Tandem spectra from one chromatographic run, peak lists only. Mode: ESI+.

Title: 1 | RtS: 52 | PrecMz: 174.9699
131.061, 66%
137.977, 99%
146.061, 93%
146.956, 45%
156.977, 53%
157.092, 84%
158.006, 100%
//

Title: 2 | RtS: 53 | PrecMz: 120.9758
84.958, 100%
102.969, 37%
120.979, 16%
//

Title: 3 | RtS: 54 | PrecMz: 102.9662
84.959, 100%
88.524, 37%
102.968, 30%
//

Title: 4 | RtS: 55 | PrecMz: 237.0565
133.008, 5%
146.889, 11%
169.037, 21%
173.051, 26%
189.038, 18%
191.061, 25%
209.089, 22%
219.052, 100%
219.123, 22%
//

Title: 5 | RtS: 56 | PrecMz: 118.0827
116.928, 34%
118.034, 61%
118.085, 100%
118.135, 18%
//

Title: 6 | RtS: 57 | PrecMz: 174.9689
146.967, 100%
157.973, 29%
//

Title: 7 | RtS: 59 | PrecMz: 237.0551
151.027, 73%
191.064, 99%
196.030, 79%
196.943, 54%
206.016, 69%
209.028, 55%
209.071, 94%
210.083, 83%
219.052, 100%
//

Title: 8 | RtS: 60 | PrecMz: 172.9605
96.091, 38%
102.978, 81%
125.100, 56%
150.010, 100%
//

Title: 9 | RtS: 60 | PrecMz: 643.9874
124.938, 19%
330.131, 65%
337.200, 41%
490.834, 100%
513.986, 75%
520.794, 61%
546.860, 18%
548.919, 60%
575.818, 39%
615.929, 38%
//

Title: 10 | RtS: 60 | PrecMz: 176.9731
106.987, 52%
124.999, 86%
125.965, 35%
139.073, 100%
146.963, 75%
149.021, 75%
152.995, 62%
158.004, 31%
159.936, 30%
174.989, 87%
//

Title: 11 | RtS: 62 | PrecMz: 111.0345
88.021, 9%
90.004, 46%
91.029, 52%
96.006, 52%
97.030, 73%
99.015, 100%
//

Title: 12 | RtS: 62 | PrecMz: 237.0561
97.100, 20%
166.859, 4%
173.046, 22%
192.204, 4%
196.958, 19%
207.050, 27%
209.068, 27%
217.141, 18%
219.054, 100%
//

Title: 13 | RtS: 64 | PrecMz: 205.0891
146.064, 19%
159.092, 5%
181.976, 8%
188.071, 100%
188.982, 5%
189.071, 16%
//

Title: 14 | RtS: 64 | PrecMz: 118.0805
118.034, 9%
118.055, 7%
118.085, 100%
118.124, 15%
//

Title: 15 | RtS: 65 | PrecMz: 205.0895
144.087, 10%
146.056, 23%
159.089, 11%
165.004, 8%
180.015, 8%
181.955, 9%
187.986, 7%
188.071, 100%
188.105, 8%
189.073, 22%
//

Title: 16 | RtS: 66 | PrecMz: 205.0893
146.059, 8%
159.092, 4%
188.071, 100%
188.971, 5%
189.072, 15%
//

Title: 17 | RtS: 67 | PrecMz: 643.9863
295.785, 74%
402.793, 78%
418.781, 49%
424.300, 74%
476.347, 70%
492.794, 62%
498.368, 76%
519.346, 100%
614.726, 71%
617.907, 44%
//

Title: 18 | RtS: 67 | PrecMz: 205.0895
85.094, 4%
118.067, 5%
145.042, 4%
146.057, 14%
159.972, 6%
177.023, 4%
185.970, 7%
188.070, 100%
189.070, 19%
189.157, 4%
//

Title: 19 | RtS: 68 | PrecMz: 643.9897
294.872, 72%
334.316, 89%
393.775, 99%
490.819, 54%
496.796, 63%
541.783, 53%
554.699, 57%
578.784, 20%
597.326, 100%
//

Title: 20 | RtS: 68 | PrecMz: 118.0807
99.000, 77%
100.071, 100%
//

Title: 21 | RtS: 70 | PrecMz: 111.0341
79.017, 100%
91.025, 30%
97.035, 13%
100.032, 44%
//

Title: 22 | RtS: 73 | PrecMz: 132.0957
86.094, 100%
87.097, 38%
//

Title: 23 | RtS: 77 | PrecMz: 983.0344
157.105, 36%
526.507, 41%
659.213, 18%
675.971, 15%
693.038, 29%
770.671, 16%
789.984, 29%
922.010, 100%
923.007, 50%
944.003, 18%
//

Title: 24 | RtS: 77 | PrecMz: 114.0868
114.091, 100%
//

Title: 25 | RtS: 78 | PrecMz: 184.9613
114.053, 32%
114.968, 46%
130.967, 34%
138.991, 58%
157.059, 31%
161.126, 29%
166.957, 22%
166.986, 100%
//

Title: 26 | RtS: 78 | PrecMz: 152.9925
125.002, 100%
148.024, 41%
//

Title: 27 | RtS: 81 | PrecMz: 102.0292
84.961, 74%
88.023, 100%
99.529, 31%
//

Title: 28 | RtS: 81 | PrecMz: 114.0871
106.497, 13%
114.090, 100%
//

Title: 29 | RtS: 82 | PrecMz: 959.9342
105.981, 14%
272.872, 58%
494.769, 67%
642.703, 42%
701.703, 41%
744.744, 36%
805.962, 26%
910.587, 37%
923.018, 26%
958.013, 100%
//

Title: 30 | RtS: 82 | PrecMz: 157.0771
93.067, 92%
122.939, 100%
138.990, 16%
141.170, 16%
152.948, 94%
//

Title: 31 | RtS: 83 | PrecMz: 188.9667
118.065, 70%
142.062, 31%
143.997, 60%
144.074, 62%
146.063, 53%
152.954, 79%
162.010, 100%
170.064, 33%
170.958, 35%
183.011, 40%
//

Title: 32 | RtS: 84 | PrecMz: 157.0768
120.982, 46%
133.979, 100%
142.983, 79%
//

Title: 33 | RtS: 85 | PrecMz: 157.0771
124.973, 100%
128.126, 18%
138.988, 41%
//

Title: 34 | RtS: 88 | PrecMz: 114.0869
93.507, 2%
97.993, 7%
114.090, 100%
//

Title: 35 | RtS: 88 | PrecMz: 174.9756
96.996, 100%
99.078, 83%
101.948, 58%
133.057, 93%
156.964, 55%
157.999, 87%
//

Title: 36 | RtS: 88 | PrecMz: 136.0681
113.033, 100%
113.832, 16%
//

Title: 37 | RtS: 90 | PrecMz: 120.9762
84.959, 100%
84.995, 19%
102.020, 13%
102.967, 84%
//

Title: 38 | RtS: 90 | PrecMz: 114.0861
97.062, 100%
//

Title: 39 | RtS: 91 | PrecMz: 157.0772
88.108, 100%
124.971, 79%
126.004, 73%
138.987, 44%
142.979, 70%
153.007, 42%
//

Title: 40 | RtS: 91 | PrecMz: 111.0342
79.015, 17%
90.528, 35%
94.525, 24%
98.508, 18%
98.729, 6%
99.530, 100%
100.032, 29%
107.514, 48%
108.538, 39%
//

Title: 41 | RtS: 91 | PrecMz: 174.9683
106.992, 41%
143.986, 67%
147.080, 54%
151.975, 43%
156.970, 100%
157.999, 67%
//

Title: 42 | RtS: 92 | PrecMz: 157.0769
97.957, 100%
120.980, 56%
133.980, 87%
134.907, 36%
139.106, 64%
142.986, 93%
//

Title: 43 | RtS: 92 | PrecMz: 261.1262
144.985, 26%
154.021, 53%
171.167, 18%
219.060, 52%
225.953, 90%
227.082, 69%
230.980, 100%
244.117, 70%
245.063, 99%
//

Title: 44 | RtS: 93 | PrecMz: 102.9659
79.033, 22%
84.960, 100%
97.031, 21%
//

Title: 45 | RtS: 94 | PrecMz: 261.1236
195.921, 100%
197.050, 86%
206.779, 14%
226.958, 43%
234.948, 77%
242.931, 88%
242.957, 52%
244.121, 58%
//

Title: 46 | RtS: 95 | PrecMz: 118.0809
100.086, 11%
102.013, 11%
118.084, 100%
//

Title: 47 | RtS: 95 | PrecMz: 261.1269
144.055, 21%
162.008, 67%
176.916, 81%
194.940, 97%
215.141, 73%
216.133, 75%
233.064, 100%
245.067, 78%
//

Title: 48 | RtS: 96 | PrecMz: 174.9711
124.997, 99%
152.995, 61%
156.063, 48%
158.003, 100%
159.202, 22%
//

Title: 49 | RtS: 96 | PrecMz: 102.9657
84.957, 100%
86.564, 8%
90.522, 34%
//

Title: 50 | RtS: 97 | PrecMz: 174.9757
106.992, 72%
116.974, 60%
156.972, 48%
157.084, 54%
158.008, 100%
//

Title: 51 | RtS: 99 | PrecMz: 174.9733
130.038, 52%
131.910, 35%
138.959, 35%
156.971, 57%
158.017, 100%
//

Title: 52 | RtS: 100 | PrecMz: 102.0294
79.017, 25%
84.961, 24%
85.849, 7%
88.023, 31%
88.363, 5%
99.530, 100%
//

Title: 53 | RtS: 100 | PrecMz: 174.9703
95.025, 100%
125.001, 75%
138.960, 86%
156.870, 50%
156.957, 89%
156.974, 58%
158.004, 50%
//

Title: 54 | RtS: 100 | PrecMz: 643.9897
127.914, 18%
165.890, 18%
194.936, 64%
376.383, 70%
386.814, 82%
446.752, 67%
467.835, 100%
540.887, 27%
626.766, 74%
636.048, 37%
//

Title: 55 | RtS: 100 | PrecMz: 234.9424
158.023, 100%
158.919, 50%
214.928, 76%
225.991, 98%
//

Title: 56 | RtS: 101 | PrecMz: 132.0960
86.092, 70%
90.948, 77%
106.994, 100%
113.961, 45%
//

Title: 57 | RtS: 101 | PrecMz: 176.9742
101.062, 20%
103.928, 9%
105.034, 34%
106.994, 26%
125.001, 36%
141.957, 20%
158.001, 30%
158.097, 29%
159.970, 100%
175.010, 23%
//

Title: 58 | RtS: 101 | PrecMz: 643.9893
328.378, 100%
336.808, 54%
457.882, 59%
458.986, 34%
519.349, 59%
534.839, 60%
559.834, 46%
576.295, 62%
580.484, 87%
626.774, 72%
//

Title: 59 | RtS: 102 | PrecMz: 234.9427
115.074, 48%
141.041, 100%
165.090, 89%
192.998, 59%
194.960, 95%
198.953, 34%
203.072, 90%
207.053, 79%
216.941, 80%
233.078, 42%
//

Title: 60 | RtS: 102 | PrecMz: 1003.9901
528.742, 6%
762.642, 7%
825.818, 7%
846.741, 6%
870.121, 11%
922.040, 6%
943.990, 100%
945.004, 25%
946.011, 7%
991.724, 5%
//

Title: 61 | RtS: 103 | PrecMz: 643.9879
357.791, 49%
371.237, 22%
481.172, 48%
578.874, 59%
596.804, 100%
626.724, 41%
//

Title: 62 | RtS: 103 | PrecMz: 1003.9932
249.935, 8%
387.198, 8%
610.238, 11%
697.796, 8%
769.967, 7%
859.599, 10%
922.002, 6%
923.198, 10%
943.991, 100%
944.994, 40%
//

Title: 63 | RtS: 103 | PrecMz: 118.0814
118.087, 100%
//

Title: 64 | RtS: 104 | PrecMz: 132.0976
86.097, 76%
113.097, 44%
113.963, 100%
//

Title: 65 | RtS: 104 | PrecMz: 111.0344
88.021, 38%
89.507, 4%
90.531, 39%
97.031, 57%
98.512, 80%
99.531, 100%
99.982, 7%
//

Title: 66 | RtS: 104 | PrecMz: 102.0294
79.016, 37%
84.957, 31%
97.027, 100%
//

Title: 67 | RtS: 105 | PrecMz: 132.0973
86.095, 72%
110.018, 27%
113.963, 45%
132.101, 100%
//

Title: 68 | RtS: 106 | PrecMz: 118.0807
118.085, 100%
//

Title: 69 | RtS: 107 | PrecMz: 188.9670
130.964, 20%
134.064, 15%
143.989, 23%
152.076, 18%
152.952, 16%
153.954, 13%
162.005, 100%
172.978, 27%
//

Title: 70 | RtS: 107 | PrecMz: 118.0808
77.923, 31%
98.989, 100%
//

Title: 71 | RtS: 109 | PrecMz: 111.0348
90.524, 21%
92.536, 5%
97.029, 38%
98.511, 19%
99.530, 100%
107.518, 12%
//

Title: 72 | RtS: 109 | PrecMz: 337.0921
87.030, 96%
321.000, 67%
334.103, 100%
335.246, 56%
//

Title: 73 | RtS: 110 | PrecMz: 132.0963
86.092, 100%
87.098, 58%
113.951, 68%
114.966, 11%
118.032, 73%
125.161, 17%
//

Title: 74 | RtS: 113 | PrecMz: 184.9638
84.961, 49%
97.068, 45%
100.049, 11%
124.971, 63%
130.960, 43%
138.989, 39%
144.006, 100%
161.971, 43%
162.005, 97%
173.071, 54%
//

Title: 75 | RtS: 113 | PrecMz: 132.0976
86.099, 100%
90.946, 28%
111.151, 12%
//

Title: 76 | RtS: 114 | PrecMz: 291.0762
123.042, 83%
139.037, 100%
147.040, 17%
163.044, 27%
165.053, 93%
167.039, 24%
179.073, 50%
207.060, 30%
219.058, 22%
254.910, 23%
//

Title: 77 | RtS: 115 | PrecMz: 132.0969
86.096, 23%
102.034, 29%
113.962, 17%
115.079, 22%
132.100, 100%
//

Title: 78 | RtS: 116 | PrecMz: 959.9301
452.902, 74%
499.118, 31%
569.320, 66%
583.821, 51%
584.769, 41%
638.463, 86%
765.918, 19%
843.713, 30%
902.032, 100%
958.003, 98%
//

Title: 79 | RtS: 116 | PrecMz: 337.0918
172.887, 24%
225.031, 19%
236.871, 43%
254.938, 18%
272.903, 29%
300.905, 20%
302.885, 19%
331.215, 15%
335.171, 100%
335.273, 26%
//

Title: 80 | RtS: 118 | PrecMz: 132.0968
86.097, 42%
113.962, 100%
//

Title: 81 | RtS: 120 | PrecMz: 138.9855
84.961, 39%
102.969, 100%
120.980, 62%
//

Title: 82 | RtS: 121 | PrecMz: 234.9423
163.026, 83%
174.022, 99%
181.037, 71%
188.976, 98%
189.045, 100%
190.810, 18%
193.946, 86%
233.071, 55%
//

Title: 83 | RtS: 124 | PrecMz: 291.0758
123.042, 24%
139.039, 100%
140.046, 6%
147.042, 13%
147.074, 7%
165.053, 27%
169.049, 7%
207.064, 14%
271.927, 6%
273.074, 7%
//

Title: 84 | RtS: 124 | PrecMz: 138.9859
84.956, 73%
102.970, 90%
117.005, 45%
138.989, 100%
//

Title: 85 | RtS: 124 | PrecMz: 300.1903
83.096, 12%
133.081, 12%
193.014, 12%
237.158, 10%
263.907, 12%
273.144, 9%
281.916, 6%
283.174, 100%
283.337, 11%
285.880, 5%
//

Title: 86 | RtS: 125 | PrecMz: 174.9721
81.069, 100%
106.992, 71%
139.965, 61%
148.076, 94%
156.957, 69%
156.972, 83%
157.019, 82%
157.955, 27%
157.999, 97%
//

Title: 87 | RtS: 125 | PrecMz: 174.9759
173.993, 30%
174.021, 12%
174.516, 6%
174.978, 100%
//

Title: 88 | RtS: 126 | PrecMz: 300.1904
116.066, 12%
133.084, 17%
177.111, 9%
195.126, 11%
224.948, 9%
254.890, 12%
283.174, 100%
284.186, 19%
298.081, 7%
298.246, 11%
//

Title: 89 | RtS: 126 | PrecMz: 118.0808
118.050, 19%
118.085, 100%
118.110, 4%
118.180, 4%
//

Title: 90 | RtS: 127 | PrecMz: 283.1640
89.065, 34%
133.081, 100%
202.950, 25%
213.138, 26%
221.136, 37%
224.015, 16%
225.086, 37%
230.930, 24%
242.220, 26%
263.903, 25%
//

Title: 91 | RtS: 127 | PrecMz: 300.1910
133.086, 23%
135.090, 10%
177.107, 11%
178.123, 9%
232.050, 10%
261.951, 10%
282.928, 8%
283.176, 100%
284.173, 18%
300.193, 8%
//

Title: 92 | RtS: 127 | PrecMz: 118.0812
101.426, 100%
//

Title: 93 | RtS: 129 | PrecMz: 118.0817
118.086, 100%
//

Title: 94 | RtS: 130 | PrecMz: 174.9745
97.029, 38%
126.052, 64%
138.970, 58%
156.964, 100%
173.075, 54%
//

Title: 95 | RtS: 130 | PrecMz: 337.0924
173.152, 77%
205.028, 100%
216.101, 94%
233.163, 43%
297.173, 17%
303.116, 40%
313.025, 88%
//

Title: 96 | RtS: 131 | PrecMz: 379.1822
199.134, 100%
250.960, 70%
255.876, 36%
284.915, 55%
286.347, 73%
315.018, 33%
342.175, 37%
355.867, 44%
356.181, 48%
357.845, 34%
//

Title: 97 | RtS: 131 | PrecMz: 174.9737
111.968, 35%
115.033, 44%
131.975, 17%
156.971, 100%
159.084, 66%
//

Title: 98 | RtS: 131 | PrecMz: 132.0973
86.096, 39%
86.113, 100%
109.033, 39%
113.973, 58%
132.099, 55%
//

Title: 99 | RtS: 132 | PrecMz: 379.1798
242.024, 26%
265.882, 40%
303.083, 28%
318.223, 100%
319.231, 38%
338.107, 26%
341.879, 30%
356.217, 30%
369.392, 34%
374.906, 30%
//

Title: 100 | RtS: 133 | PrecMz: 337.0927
147.112, 80%
232.065, 90%
235.111, 39%
242.113, 67%
272.877, 57%
276.954, 100%
303.131, 26%
308.915, 97%
319.889, 68%
334.958, 35%
//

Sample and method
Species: Homo sapiens
Mass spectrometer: maXis
Material: facial skin swab
Method: C18 reverse phase, ESI positive, maXis
Clinical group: healthy
Extract: ethanol-water 1:1
Study: Shiseido skin samples
